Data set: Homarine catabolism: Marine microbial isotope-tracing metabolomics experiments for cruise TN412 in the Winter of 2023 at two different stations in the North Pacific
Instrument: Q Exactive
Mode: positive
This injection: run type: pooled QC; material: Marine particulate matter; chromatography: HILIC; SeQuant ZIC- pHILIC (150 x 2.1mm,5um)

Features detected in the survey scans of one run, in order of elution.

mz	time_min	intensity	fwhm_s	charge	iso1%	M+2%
97.077	13.86	5.6e4	4	-	-	-
114.067	13.86	5.6e4	4	-	-	-
252.929	13.86	4.8e4	3	-	-	-
212.936	13.86	4.4e4	7	-	-	-
113.071	13.86	4.4e4	6	-	-	-
69.045	13.86	4.0e4	6	-	-	-
140.082	13.86	3.4e4	7	-	-	-
112.087	13.88	3.3e4	37	-	-	-
374.857	13.88	2.4e4	45	-	-	-
242.985	13.89	4.4e4	7	-	-	-
221.003	13.91	5.1e4	9	-	-	-
60.058	13.91	4.6e4	13	-	-	-
112.062	13.92	5.9e4	17	-	-	-
96.081	13.94	5.6e4	28	-	-	-
127.970	13.94	3.1e4	21	-	-	-
383.218	13.94	2.4e4	25	-	-	-
91.055	13.95	1.2e5	496	-	-	-
111.067	13.95	4.6e4	83	-	-	-
244.079	13.95	3.5e4	9	-	-	-
203.053	13.97	1.7e5	13	-	-	-
140.021	14.00	2.9e4	50	-	-	-
178.993	14.02	1.0e5	10	-	-	-
200.975	14.02	6.3e4	11	-	-	-
240.967	14.02	4.2e4	10	-	-	-
297.049	14.02	3.5e4	18	-	-	-
220.133	14.08	4.6e4	89	-	-	-
140.107	14.08	2.5e4	108	-	-	-
316.044	14.08	2.5e4	7	-	-	-
170.129	14.08	2.4e4	17	-	-	-
60.058	14.09	3.9e4	6	-	-	-
104.107	14.09	2.7e4	20	-	-	-
161.096	14.11	5.9e4	96	-	-	-
218.896	14.11	2.4e4	11	-	-	-
124.044	14.11	2.4e4	50	-	-	-
313.029	14.14	5.1e4	20	-	-	-
216.095	14.14	4.3e4	34	-	-	-
219.005	14.17	4.3e4	20	-	-	-
335.011	14.20	3.0e4	22	-	-	-
82.014	14.22	2.7e4	56	-	-	-
222.950	14.22	2.6e4	42	-	-	-
